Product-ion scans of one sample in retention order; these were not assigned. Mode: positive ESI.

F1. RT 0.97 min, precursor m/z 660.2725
(246.1338 100),
(97.0282 20),
(218.1375 20),
(247.1362 20),
(228.1269 17),
(115.0393 16),
(133.0500 14),
(210.1158 12),
(378.1744 11),
(132.1025 9),
(200.1313 9),
(201.1304 9),
(339.1578 8),
(242.1138 8),
(396.1827 7),
(129.1030 7),
(264.1458 6),
(248.1359 6),
(470.9722 6),
(644.2527 6),
(171.0759 5),
(280.3152 5),
(297.0317 5),
(510.2287 5),
(617.9993 5),
(544.0563 5),
(85.0298 5),
(172.0851 5)

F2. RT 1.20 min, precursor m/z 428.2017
(329.1952 100),
(159.0773 71),
(127.0877 53),
(280.1163 48),
(84.0467 42),
(141.0665 38),
(187.1088 33),
(187.0745 33),
(189.0880 32),
(155.0872 30),
(110.0722 30),
(152.0572 24),
(312.1627 22),
(124.0375 21),
(326.1706 21),
(284.1240 20),
(136.0642 20),
(231.0975 19),
(212.1009 18),
(188.0753 18),
(269.1624 18),
(103.0621 17),
(156.0744 17),
(254.1190 17),
(254.1586 16),
(390.2128 15),
(301.1259 15),
(255.1060 15)

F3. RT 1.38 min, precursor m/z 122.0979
(105.0711 100),
(79.0537 66),
(103.0553 51),
(77.0388 40),
(95.0479 19),
(104.0557 10),
(96.9955 8),
(105.0484 7),
(102.0485 4),
(106.0744 3),
(106.8520 3),
(79.0055 3)

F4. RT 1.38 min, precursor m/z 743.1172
(622.0257 100),
(122.0953 46),
(623.0330 31),
(105.0706 30),
(106.0751 16),
(624.0424 10),
(292.9272 9),
(227.1002 7),
(415.9678 7),
(344.1382 6),
(420.0318 6),
(133.0607 6),
(540.0060 5),
(644.1349 5),
(157.0841 5),
(395.1079 5),
(266.0624 5),
(200.1048 5),
(393.9756 5),
(412.1572 5),
(481.4532 5),
(86.0575 5),
(126.0681 5),
(294.0281 5),
(440.1970 5),
(578.1971 5),
(664.5040 5),
(430.1976 5)

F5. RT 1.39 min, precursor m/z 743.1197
(622.0273 100),
(623.0357 20),
(105.0718 20),
(122.0969 11),
(558.0194 5),
(517.7415 4),
(553.9666 4),
(688.3578 3),
(664.0273 3),
(300.0202 3),
(479.1914 3),
(477.9912 3),
(628.1730 3),
(628.6635 3),
(152.0559 3),
(545.2369 3),
(456.0054 3),
(543.0390 3),
(415.1861 2),
(381.2044 2),
(273.0346 2),
(554.1031 2),
(626.7098 2),
(189.0881 2),
(521.2167 2),
(611.6634 2),
(622.6913 2),
(721.2463 2)

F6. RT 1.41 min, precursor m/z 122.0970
(105.0698 100),
(77.0401 54),
(103.0558 52),
(105.0445 34),
(79.0548 27),
(95.0505 18),
(96.0518 9),
(80.0544 6),
(106.0715 6),
(78.9833 5),
(104.0584 5),
(81.0318 4),
(120.0843 4),
(99.9475 3),
(109.9424 3)

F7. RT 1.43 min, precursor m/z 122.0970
(105.0698 100),
(103.0538 66),
(77.0389 26),
(95.0504 22),
(79.0553 17),
(80.0594 13),
(105.0429 13),
(81.0336 5),
(78.9879 5),
(106.0490 5),
(96.0453 5),
(78.0361 4),
(106.0738 4),
(99.9469 4),
(88.9544 3),
(118.0637 3),
(91.0539 3)

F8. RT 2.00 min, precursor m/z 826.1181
(622.0264 100),
(188.0710 26),
(205.0966 17),
(623.0316 12),
(540.0063 5),
(280.1130 3),
(146.0620 2),
(416.4826 2),
(159.0914 2),
(581.7961 2),
(624.0347 2)

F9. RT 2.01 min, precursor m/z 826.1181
(622.0280 100),
(188.0710 36),
(205.0974 14),
(623.0334 14),
(189.0743 5),
(624.0342 5),
(539.9996 4),
(206.1004 4)

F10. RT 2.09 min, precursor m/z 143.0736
(115.0547 100),
(143.0738 69),
(91.0533 62),
(116.0583 57),
(117.0582 43),
(117.0686 40),
(141.0560 21),
(97.9674 18),
(127.0537 17),
(140.0511 13),
(118.0649 13),
(103.0536 11),
(89.0358 9),
(95.0517 9),
(117.9802 7),
(115.9671 7),
(128.0492 7),
(84.9609 7),
(90.0486 6),
(75.0230 5)

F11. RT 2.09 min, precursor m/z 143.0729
(115.0548 100),
(91.0546 57),
(143.0738 51),
(117.0634 28),
(116.0573 25),
(118.0675 16),
(127.0515 15),
(89.0395 14),
(128.0500 13),
(103.0540 11),
(140.0491 8),
(141.0551 7),
(98.9579 7),
(101.0467 6),
(97.9705 5),
(110.9816 5),
(126.9444 5),
(117.1254 5),
(80.9457 4),
(97.0276 4),
(124.0402 4),
(77.0393 4),
(100.9330 4),
(85.9441 3),
(84.9574 3),
(122.0165 3),
(118.9668 3),
(113.9658 3)

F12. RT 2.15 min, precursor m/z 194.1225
(135.0450 100),
(107.0501 49),
(194.1189 16),
(105.9959 15),
(91.0535 14),
(108.0484 14),
(134.8986 14),
(130.0665 12),
(118.9223 11),
(123.0670 10),
(167.0848 10),
(105.0725 9),
(152.9027 9),
(149.0425 8),
(110.0721 8),
(188.9272 8),
(117.0767 7),
(132.0784 7),
(165.0169 7),
(165.1009 7),
(110.0601 7),
(136.0769 7),
(79.0520 7),
(146.9557 7),
(172.0615 7),
(184.8922 6),
(99.9587 6),
(192.0065 6)

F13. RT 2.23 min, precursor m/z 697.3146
(127.0869 100),
(155.0809 93),
(697.3116 90),
(373.1707 66),
(171.0755 63),
(86.0594 51),
(268.1312 40),
(544.2440 40),
(543.2473 38),
(227.0972 36),
(189.0904 35),
(397.1743 30),
(253.1183 25),
(294.1463 23),
(143.0829 23),
(498.2363 22),
(641.2883 22),
(430.1999 22),
(139.0870 21),
(374.1689 21),
(228.0912 20),
(640.2936 20),
(425.2027 20),
(454.1945 19),
(187.0706 18),
(211.1085 18),
(286.1001 18),
(381.1792 18)

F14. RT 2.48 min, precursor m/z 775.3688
(260.1239 100),
(585.2911 41),
(261.1324 22),
(557.2977 18),
(189.0871 17),
(773.3694 17),
(86.0606 17),
(586.2882 15),
(444.2131 10),
(318.1413 10),
(472.2079 10),
(674.3224 10),
(775.3646 9),
(415.1970 9),
(602.3187 9),
(587.2909 8),
(454.1866 8),
(426.2065 7),
(229.1554 7),
(244.1277 7),
(388.1810 7),
(272.1265 7),
(399.2247 7),
(300.1567 7),
(417.1781 7),
(171.0777 7),
(258.1464 7),
(772.4044 7)

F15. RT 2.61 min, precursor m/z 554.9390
(86.0958 100),
(129.1017 52),
(229.1506 44),
(554.9429 43),
(199.1106 40),
(189.0882 36),
(497.2419 36),
(115.0370 35),
(287.1725 33),
(127.0903 33),
(235.1222 32),
(326.2072 32),
(155.0801 31),
(304.1414 30),
(173.0932 28),
(159.0828 27),
(345.1734 27),
(390.1877 27),
(249.1225 25),
(404.6750 25),
(130.1055 24),
(548.3557 24),
(549.2587 23),
(273.1801 23),
(422.1991 22),
(461.7130 21),
(244.0997 21),
(443.1629 21)

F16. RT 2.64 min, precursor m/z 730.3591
(244.1665 100),
(422.1624 44),
(730.3565 43),
(340.1335 33),
(226.1552 17),
(217.1345 15),
(136.0772 15),
(488.2925 14),
(489.3024 13),
(201.1260 13),
(147.1109 12),
(235.1133 10),
(245.1665 10),
(86.0967 10),
(391.2391 9),
(302.1498 8),
(167.0823 8),
(171.0777 8),
(129.1031 8),
(584.2062 8),
(420.1364 7),
(155.0819 7),
(527.2343 7),
(242.1108 7),
(170.0452 7),
(414.2316 7),
(143.0818 7),
(711.3727 7)

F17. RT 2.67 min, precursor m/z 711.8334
(415.2338 100),
(188.0701 93),
(205.0969 55),
(211.1416 46),
(189.0876 46),
(104.0534 40),
(183.1483 30),
(530.2686 26),
(535.2803 23),
(422.1915 22),
(206.0985 21),
(615.6760 21),
(553.2530 19),
(403.1668 19),
(174.0886 17),
(229.1533 17),
(270.1514 17),
(528.2867 17),
(487.7208 17),
(592.2804 17),
(217.1371 16),
(548.3102 16),
(598.3013 16),
(490.7243 16),
(640.3262 16),
(86.0609 16),
(432.2303 16),
(514.2797 16)

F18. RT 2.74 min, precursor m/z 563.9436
(188.0702 100),
(183.1497 94),
(205.0959 35),
(120.0805 30),
(159.0939 28),
(146.0621 24),
(355.2016 22),
(86.0944 19),
(184.1510 17),
(416.2340 17),
(454.2219 16),
(221.1313 16),
(169.1339 15),
(482.2309 15),
(245.1391 15),
(508.6844 15),
(260.1139 14),
(129.1010 14),
(409.1287 14),
(511.0853 14),
(263.1535 14),
(356.1170 14),
(372.8510 14),
(181.1328 13),
(313.1060 13),
(455.2050 13),
(448.1467 13),
(118.0736 13)

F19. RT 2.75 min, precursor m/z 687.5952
(120.0826 100),
(219.1529 68),
(217.1344 46),
(245.1318 39),
(247.1428 36),
(432.2433 32),
(227.1008 31),
(229.1571 30),
(344.1765 24),
(433.2209 24),
(318.1814 23),
(316.1682 22),
(248.1499 20),
(291.1277 20),
(143.1174 19),
(633.1807 19),
(322.2464 19),
(586.4982 19),
(229.0987 18),
(397.2637 16),
(490.7824 16),
(667.2032 16),
(251.1479 16),
(241.0797 16),
(455.7618 16),
(470.2047 15),
(167.0762 15),
(199.1080 15)

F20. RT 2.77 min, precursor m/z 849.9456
(422.2038 100),
(211.1422 59),
(183.1501 54),
(423.2057 45),
(845.9090 41),
(846.4078 41),
(846.9212 40),
(365.1844 35),
(415.2356 32),
(184.1525 29),
(583.3022 27),
(535.2983 24),
(416.2368 18),
(507.2890 17),
(644.0083 16),
(845.4072 16),
(847.4180 14),
(120.0833 14),
(337.1970 14),
(171.0786 12),
(366.1851 11),
(442.7205 11),
(603.1740 10),
(759.4022 10),
(766.3333 10),
(394.2008 10),
(563.2542 10),
(613.8209 10)

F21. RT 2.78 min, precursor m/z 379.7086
(120.0815 100),
(227.1037 48),
(143.1172 40),
(217.1367 36),
(219.1485 32),
(245.1250 26),
(268.1638 24),
(183.1135 20),
(136.0786 18),
(162.9218 17),
(199.1050 17),
(320.3420 16),
(265.1180 16),
(115.9582 16),
(243.1489 14),
(344.1841 13),
(195.0766 13),
(215.0191 13),
(229.1044 13),
(199.1804 13),
(251.1514 13),
(295.8084 13),
(342.1798 13),
(132.0820 12),
(209.1485 12),
(226.0115 12),
(262.0861 12),
(294.8450 12)

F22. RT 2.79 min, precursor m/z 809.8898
(809.8889 100),
(211.1456 51),
(205.0951 43),
(415.2350 38),
(183.1493 37),
(129.1043 33),
(416.2188 30),
(708.3603 22),
(171.1161 22),
(318.1913 22),
(581.2748 21),
(674.2549 20),
(467.2278 19),
(617.1891 19),
(603.3032 18),
(694.8571 18),
(773.3884 18),
(513.5671 18),
(719.6672 18),
(642.3229 17),
(329.6554 17),
(87.0995 16),
(130.0642 16),
(362.1795 16),
(804.3123 16),
(598.6651 16),
(536.1966 16),
(98.0574 15)

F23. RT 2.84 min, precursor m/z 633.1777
(633.1779 100),
(331.1003 19),
(631.1674 7),
(483.1090 7),
(303.0889 6),
(86.0966 4),
(325.0705 4),
(284.1244 3),
(110.0717 3),
(476.1198 3),
(120.0830 2),
(333.1024 2),
(171.0771 2),
(179.0288 2),
(332.1089 2),
(402.0735 2),
(331.0633 2),
(153.0170 2),
(171.1122 2),
(213.1597 2),
(397.2073 2),
(256.1312 2),
(399.2302 2),
(229.1190 2),
(466.1778 1),
(304.0884 1),
(519.2048 1),
(156.0838 1)

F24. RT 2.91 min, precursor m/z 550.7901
(230.1149 100),
(337.2263 42),
(235.1431 34),
(338.2263 30),
(231.1165 26),
(365.2270 23),
(133.0629 22),
(217.1346 21),
(240.1698 21),
(86.0936 20),
(213.0909 18),
(183.1566 17),
(434.9309 16),
(173.0904 16),
(399.2029 16),
(464.2821 14),
(366.2285 13),
(263.1338 13),
(360.1930 13),
(116.0754 12),
(249.1203 12),
(417.4974 12),
(97.0301 12),
(185.1665 11),
(215.0571 11),
(375.1850 11),
(141.1130 11),
(165.8039 11)

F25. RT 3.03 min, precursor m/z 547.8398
(376.2178 100),
(86.0977 47),
(376.7160 31),
(231.1682 29),
(362.2161 27),
(240.1634 21),
(418.7592 20),
(327.6883 15),
(432.7723 15),
(313.6912 13),
(326.6841 10),
(362.7204 10),
(353.2302 10),
(211.1448 10),
(254.1584 10),
(183.1502 9),
(328.1850 9),
(423.8635 9),
(377.2197 9),
(354.7331 8),
(195.0985 8),
(303.1842 8),
(451.2934 8),
(475.3060 8),
(437.2144 8),
(297.1589 8),
(303.0843 8),
(227.1764 8)

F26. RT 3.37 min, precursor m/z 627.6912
(624.0398 100),
(86.0967 29),
(231.1726 28),
(181.1000 27),
(625.0303 20),
(292.1431 16),
(305.1580 15),
(381.2711 15),
(157.0873 15),
(603.3231 14),
(335.1967 13),
(421.1831 13),
(461.3581 13),
(563.1774 12),
(345.1893 11),
(484.2961 11),
(544.1419 11),
(329.2159 11),
(353.9729 11),
(171.1493 10),
(224.1045 10),
(299.0623 10),
(215.1368 10),
(330.1938 9),
(528.1913 9),
(586.2267 9),
(523.8446 9),
(593.2856 9)

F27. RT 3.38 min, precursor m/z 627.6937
(624.0272 100),
(86.0955 31),
(625.0333 27),
(623.0352 21),
(622.0078 17),
(181.0973 17),
(610.3304 16),
(292.1367 15),
(560.7638 14),
(502.7454 14),
(530.4075 14),
(313.1875 13),
(425.1157 13),
(109.0651 12),
(264.1368 12),
(263.1315 12),
(561.7355 12),
(176.9928 11),
(244.0915 11),
(478.9781 11),
(508.7950 11),
(509.1960 11),
(302.1532 11),
(355.1596 11),
(202.0013 10),
(389.1823 10),
(442.2649 10),
(459.0679 10)

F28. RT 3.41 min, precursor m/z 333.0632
(333.0638 100),
(130.0654 46),
(131.0674 12),
(136.9362 5),
(177.0511 4),
(150.0904 4),
(244.8795 3),
(97.9934 3),
(200.9982 3),
(275.0588 3),
(294.0744 3),
(239.1465 3),
(271.1290 3),
(241.0965 3),
(160.9203 3),
(281.0384 2),
(96.0574 2),
(255.1161 2),
(268.0414 2),
(243.1439 2),
(103.0561 2),
(188.1161 2),
(301.2401 2),
(318.1519 2),
(136.9886 2)

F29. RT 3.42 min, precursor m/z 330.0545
(156.0773 100),
(311.0787 57),
(156.0125 50),
(245.1036 37),
(158.0122 30),
(237.0261 27),
(108.0474 25),
(219.1019 24),
(207.0929 23),
(233.0724 23),
(212.0323 23),
(155.0807 22),
(84.9608 21),
(188.1055 21),
(307.1381 21),
(325.0945 21),
(139.0759 20),
(231.0840 20),
(246.0745 18),
(215.0872 18),
(231.9132 18),
(265.1104 18),
(257.0588 17),
(182.1214 17),
(259.1034 17),
(291.0053 17),
(157.0698 16),
(227.1183 16)

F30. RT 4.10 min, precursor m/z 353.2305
(353.2274 100),
(178.8943 13),
(145.0202 11),
(233.9941 8),
(237.1624 8),
(254.9281 8),
(125.0598 8),
(197.1320 7),
(141.0779 7),
(293.1973 7),
(312.9023 7),
(335.1420 7),
(338.2668 7),
(350.2340 7),
(107.0831 7),
(81.0674 6),
(129.1010 6),
(147.0335 6),
(211.1510 6),
(159.1173 6),
(335.1766 6),
(169.0934 6),
(253.0763 6),
(268.8072 6),
(292.0086 6),
(294.1297 6),
(131.0857 6),
(140.0690 6)

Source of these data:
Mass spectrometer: maXis
Time: 72 h anaerobic incubation
Method: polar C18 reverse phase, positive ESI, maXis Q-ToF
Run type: medium control
Extract: methanol
Dataset: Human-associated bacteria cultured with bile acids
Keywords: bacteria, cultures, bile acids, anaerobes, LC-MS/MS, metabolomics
